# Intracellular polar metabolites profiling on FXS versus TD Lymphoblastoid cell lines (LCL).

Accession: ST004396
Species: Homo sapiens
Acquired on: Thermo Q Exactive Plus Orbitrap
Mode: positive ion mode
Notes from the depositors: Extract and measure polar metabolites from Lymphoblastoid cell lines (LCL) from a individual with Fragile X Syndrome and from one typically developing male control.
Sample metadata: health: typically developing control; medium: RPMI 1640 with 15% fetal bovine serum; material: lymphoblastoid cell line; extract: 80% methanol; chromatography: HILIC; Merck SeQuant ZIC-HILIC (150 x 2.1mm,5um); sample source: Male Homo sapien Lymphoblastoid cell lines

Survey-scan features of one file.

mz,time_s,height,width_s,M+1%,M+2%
303.047,597,4.7e4,26,-,-
266.115,597,4.7e4,46,-,-
143.118,597,3.6e4,136,-,-
300.217,597,3.4e4,70,-,-
303.123,597,3.0e4,7,-,-
209.138,597,2.6e4,20,-,-
112.112,597,2.5e4,17,-,-
112.040,597,2.4e4,23,-,-
589.044,598,1.4e5,10,-,-
426.991,598,9.4e4,13,-,-
450.067,598,6.0e4,10,-,-
211.097,598,4.2e4,55,-,-
226.123,598,2.9e4,14,-,-
168.066,598,2.5e4,10,-,-
85.065,598,2.5e4,13,-,-
212.127,599,3.8e4,10,-,-
130.154,599,3.6e4,16,-,-
167.082,599,3.1e4,12,-,-
188.128,599,2.9e4,17,-,-
265.112,601,3.0e5,36,-,-
291.130,601,2.7e5,12,13,-
260.197,601,1.2e5,17,-,-
205.155,601,5.2e4,23,-,-
236.149,601,3.6e4,19,-,-
611.026,601,3.1e4,7,-,-
228.123,601,2.7e4,13,-,-
150.113,601,2.3e4,20,-,-
618.324,602,1.4e5,16,-,-
191.066,602,8.9e4,12,-,-
706.655,602,6.2e4,15,-,-
152.057,602,4.4e4,23,-,-
125.082,602,2.8e4,12,-,-
198.149,602,2.4e4,12,-,-
618.073,604,2.7e5,20,-,-
706.225,604,2.3e5,20,-,-
618.198,604,1.9e5,25,-,-
364.171,604,3.9e4,15,-,-
159.157,604,3.2e4,19,-,-
526.431,604,2.9e4,19,-,-
222.149,604,2.3e4,6,-,-
364.065,605,2.3e5,12,13,-
706.368,605,1.5e5,17,-,-
617.697,605,1.1e5,22,-,-
529.986,605,9.6e4,29,-,-
823.427,605,8.0e4,17,113,-
319.114,605,6.0e4,17,-,-
823.929,605,5.6e4,22,-,-
313.176,605,3.1e4,59,-,-
173.129,605,2.5e4,9,-,-
177.127,605,1.9e4,7,-,-
617.948,607,2.8e5,17,-,-
617.823,607,2.0e5,17,-,-
705.939,607,1.9e5,17,-,-
823.595,607,8.6e4,12,-,-
177.051,607,4.9e4,10,-,-
706.082,608,1.9e5,22,-,-
706.511,608,1.1e5,19,-,-
705.795,608,7.8e4,16,-,-
261.037,608,5.8e4,12,-,-
158.986,608,4.1e4,48,-,-
243.026,608,3.5e4,10,-,-
618.449,610,9.8e4,19,-,-
306.095,610,6.7e4,10,-,-
127.039,610,4.7e4,12,-,-
225.016,610,3.9e4,10,-,-
300.202,610,3.0e4,66,-,-
343.123,610,2.6e4,35,-,-
133.086,610,2.3e4,20,-,-
200.165,610,2.3e4,9,-,-
744.082,611,2.7e5,12,26,-
283.019,611,7.5e4,10,-,-
280.162,611,3.3e4,32,-,-
117.066,611,3.0e4,22,-,-
261.221,611,2.9e4,35,-,-
824.094,611,2.7e4,15,-,-
215.154,613,1.2e5,12,-,-
73.077,613,6.9e4,10,-,-
372.545,613,6.4e4,13,-,-
375.114,613,4.9e4,10,-,-
358.876,613,4.4e4,36,-,-
127.123,613,3.8e4,55,-,-
383.217,613,3.7e4,81,-,-
288.253,613,3.6e4,41,-,-
438.842,613,3.4e4,20,-,-
98.985,613,3.3e4,20,-,-
122.097,613,2.9e4,20,-,-
200.237,613,2.4e4,15,-,-
350.156,614,2.0e5,12,-,-
427.095,614,1.5e5,10,-,-
305.098,614,1.4e5,10,-,-
436.866,614,8.8e4,36,-,-
85.065,614,3.7e4,16,-,-
246.243,614,3.4e4,19,-,-
122.060,614,3.3e4,31,-,-
278.063,614,2.9e4,9,-,-
167.118,614,2.9e4,23,-,-
139.075,614,2.2e4,16,-,-
414.884,615,1.0e5,42,-,-
171.138,615,2.8e4,16,-,-
359.931,615,2.7e4,16,-,-
207.138,615,2.2e4,9,-,-
113.060,615,2.0e4,12,-,-
277.103,617,3.0e5,10,-,-
313.176,617,3.2e4,98,-,-
430.862,617,2.6e4,22,-,-
404.025,618,1.9e5,13,-,-
284.053,618,4.2e4,12,-,-
130.164,618,3.8e4,23,-,-
124.044,618,3.5e4,17,-,-
204.008,618,3.3e4,19,-,-
134.118,620,1.1e5,26,-,-
183.975,620,6.0e4,45,-,-
316.961,621,4.7e4,38,-,-
426.007,621,3.7e4,10,-,-
236.149,621,3.1e4,19,-,-
224.165,621,3.0e4,35,-,-
456.840,621,2.5e4,13,-,-
357.934,623,1.8e5,41,-,-
379.916,623,1.3e5,38,-,-
200.128,623,9.0e4,45,-,-
263.087,623,4.6e4,9,-,-
123.117,623,3.0e4,15,-,-
112.040,623,2.7e4,12,-,-
146.092,623,2.6e4,54,-,-
138.066,623,2.3e4,17,-,-
142.948,624,3.0e5,42,-,-
330.073,624,4.1e4,36,-,-
240.925,624,3.6e4,36,-,-
162.091,624,3.2e4,28,-,-
140.071,624,2.3e4,12,-,-
336.140,626,1.7e5,10,-,-
291.082,626,8.3e4,9,-,-
380.858,626,5.4e4,39,-,-
176.143,626,2.9e4,23,-,-
78.881,627,8.6e4,9,-,-
78.897,627,7.6e4,9,-,-
458.848,627,5.4e4,35,-,-
278.178,627,2.9e4,19,-,-
125.082,627,2.8e4,12,-,-
621.694,629,2.8e5,23,-,-
993.705,629,2.3e5,22,-,-
175.144,629,1.2e5,15,-,-
994.106,629,1.2e5,16,-,-
993.104,629,7.1e4,26,-,-
438.379,629,3.2e4,42,-,-
184.170,629,3.1e4,28,-,-
172.146,629,3.0e4,44,-,-
244.190,629,2.7e4,12,-,-
827.754,630,4.3e5,20,65,-
993.906,630,2.0e5,20,-,-
243.144,630,1.7e5,16,-,-
234.077,630,1.2e5,32,-,-
78.913,630,7.3e4,12,-,-
484.277,630,5.2e4,16,-,-
261.110,630,5.1e4,13,-,-
305.136,630,4.4e4,39,-,-
78.849,630,3.6e4,15,-,-
701.784,630,3.5e4,7,-,-
147.113,630,3.1e4,19,-,-
300.891,630,2.8e4,10,-,-
993.504,631,2.5e5,20,-,-
340.081,631,1.2e5,10,-,-
78.865,631,8.2e4,12,-,-
92.028,631,5.4e4,20,-,-
92.009,631,5.1e4,23,-,-
91.991,631,5.1e4,22,-,-
250.051,631,4.4e4,32,-,-
382.866,631,4.4e4,20,-,-
218.211,631,3.5e4,48,-,-
699.643,631,3.5e4,12,-,-
217.105,633,6.7e4,12,-,-
994.306,633,5.7e4,25,-,-
92.047,633,3.7e4,19,-,-
203.062,633,3.6e4,84,-,-
201.973,633,3.3e4,28,-,-
701.928,633,3.2e4,7,-,-
171.077,633,2.7e4,6,-,-
312.238,633,2.3e4,13,-,-
159.117,633,2.2e4,12,-,-
76.076,634,3.8e5,25,-,-
710.650,634,3.1e5,19,-,-
262.907,634,1.2e5,38,-,-
707.504,634,6.3e4,15,-,-
829.255,634,5.5e4,12,-,-
164.930,634,4.8e4,44,-,-
707.787,634,3.8e4,17,-,-
173.129,634,2.7e4,22,-,-
621.068,636,2.1e5,16,27,-
621.819,636,1.8e5,25,-,-
828.924,636,1.5e5,22,-,-
78.897,636,1.1e5,16,-,-
78.929,636,4.4e4,20,-,-
242.999,636,3.3e4,9,-,-
993.304,637,1.9e5,17,-,-
238.038,637,6.6e4,12,-,-
322.965,637,4.3e4,20,-,-
158.922,637,3.5e4,35,-,-
252.144,637,3.1e4,29,-,-
138.066,637,2.8e4,9,-,-
228.123,637,2.4e4,9,-,-
